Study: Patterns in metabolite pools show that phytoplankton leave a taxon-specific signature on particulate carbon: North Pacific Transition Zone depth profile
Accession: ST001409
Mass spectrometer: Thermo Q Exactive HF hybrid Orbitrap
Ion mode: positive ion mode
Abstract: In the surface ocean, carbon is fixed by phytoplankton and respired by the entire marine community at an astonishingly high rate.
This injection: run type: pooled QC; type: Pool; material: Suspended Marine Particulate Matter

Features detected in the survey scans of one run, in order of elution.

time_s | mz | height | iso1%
435 | 207.073 | 3.3e4 | -
435 | 122.071 | 1.5e5 | -
435 | 127.070 | 1.0e5 | -
435 | 174.112 | 6.4e4 | -
435 | 245.150 | 4.7e4 | -
436 | 73.077 | 1.1e5 | -
436 | 139.098 | 7.9e4 | -
436 | 60.082 | 6.8e4 | -
436 | 64.065 | 5.5e4 | -
436 | 428.276 | 5.2e4 | -
437 | 117.066 | 1.5e5 | -
437 | 96.057 | 6.2e4 | -
438 | 75.056 | 1.2e5 | -
438 | 182.118 | 6.5e4 | -
438 | 108.056 | 5.4e4 | -
438 | 89.035 | 5.4e4 | -
439 | 227.139 | 7.2e4 | -
439 | 101.108 | 6.8e4 | -
439 | 152.047 | 6.6e4 | -
439 | 144.077 | 6.5e4 | -
440 | 87.094 | 1.6e5 | -
440 | 129.077 | 8.0e4 | -
440 | 421.200 | 7.9e4 | -
440 | 182.092 | 7.2e4 | -
440 | 236.073 | 6.5e4 | -
440 | 216.124 | 5.8e4 | -
440 | 199.181 | 4.7e4 | -
441 | 315.158 | 1.3e5 | -
441 | 98.061 | 6.5e4 | -
441 | 539.712 | 5.4e4 | -
441 | 411.989 | 4.2e4 | -
441 | 215.103 | 4.1e4 | -
442 | 192.888 | 1.3e5 | -
442 | 118.119 | 1.0e5 | -
442 | 288.192 | 7.3e4 | -
442 | 105.045 | 7.2e4 | -
443 | 120.087 | 9.5e4 | -
443 | 134.118 | 8.6e4 | -
443 | 283.282 | 5.0e4 | -
443 | 236.910 | 4.8e4 | -
